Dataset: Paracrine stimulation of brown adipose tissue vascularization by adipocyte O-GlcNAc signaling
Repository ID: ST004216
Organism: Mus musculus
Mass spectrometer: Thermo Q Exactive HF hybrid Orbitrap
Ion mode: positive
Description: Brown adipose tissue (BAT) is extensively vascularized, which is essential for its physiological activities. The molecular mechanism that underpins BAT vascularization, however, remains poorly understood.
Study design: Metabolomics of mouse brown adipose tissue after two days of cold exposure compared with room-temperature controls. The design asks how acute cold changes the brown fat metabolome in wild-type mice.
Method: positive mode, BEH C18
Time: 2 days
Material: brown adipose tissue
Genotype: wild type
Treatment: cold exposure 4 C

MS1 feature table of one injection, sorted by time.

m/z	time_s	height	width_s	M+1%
87.0806	765	5.3e7	6	-
84.9598	765	3.5e7	4	-
141.9588	766	2.9e7	4	-
118.9792	766	1.2e7	18	-
141.9588	768	2.9e7	3	-
132.9584	768	4.0e7	6	-
73.0649	768	2.9e7	4	-
127.0348	768	1.4e7	4	-
164.9847	768	9.8e6	9	-
87.0806	769	5.2e7	5	-
75.0442	769	1.3e7	8	-
73.0649	770	3.1e7	5	-
141.9589	770	2.9e7	4	-
129.0304	770	2.2e7	6	-
101.0962	770	1.4e7	23	7
176.9847	770	8.9e6	14	5
140.9527	771	2.3e7	5	-
173.9851	771	5.8e6	7	-
141.0504	771	1.6e7	4	3
123.0034	771	1.3e7	4	3
155.0297	771	1.2e7	4	4
127.0347	772	3.3e7	2	2
143.9592	772	1.4e7	3	-
166.9851	772	1.1e7	7	-
175.9855	772	6.8e6	11	-
98.9615	772	6.4e6	11	-
145.9546	772	5.4e6	7	-
140.9526	772	3.3e7	2	-
142.9496	772	2.0e7	5	2
149.9530	772	2.0e7	5	3
153.9487	772	7.9e6	5	2
172.9790	772	7.8e6	6	-
84.9598	773	3.0e7	3	-
149.0028	773	5.5e6	4	3
87.0806	774	2.8e7	3	-
73.0649	774	1.8e7	4	-
125.0391	774	9.7e6	3	-
141.9589	774	1.9e7	4	-
139.0548	774	9.4e6	5	3
149.9975	774	6.4e6	2	-
125.0391	775	1.1e7	4	2
132.9584	776	2.7e7	5	-
149.9976	776	1.6e7	2	-
104.9635	776	1.0e7	9	3
104.9635	777	9.7e6	3	2
168.0081	778	1.4e7	7	3
119.9870	778	6.9e6	6	2
163.9768	780	4.6e7	18	4
131.9506	780	6.5e6	3	3
149.9612	781	8.7e6	4	-
131.9506	782	6.6e6	9	3
181.9874	783	6.8e6	13	3
149.9612	784	9.7e6	5	2
141.9588	794	9.1e6	3	-
141.9588	798	8.6e6	13	-
149.9612	800	6.5e6	14	-
141.9589	809	7.3e6	2	-
141.9588	819	7.9e6	4	-
141.9588	823	8.0e6	3	-
141.9588	829	7.9e6	6	-
172.9772	830	1.7e7	51	-
141.9588	837	7.7e6	4	-
141.9588	841	7.2e6	4	-
141.9588	844	7.3e6	13	-
172.9772	845	1.6e7	23	-
141.9588	865	6.3e6	2	-
141.9589	871	6.1e6	3	-
141.9587	880	5.8e6	4	-
141.9588	892	6.0e6	4	-
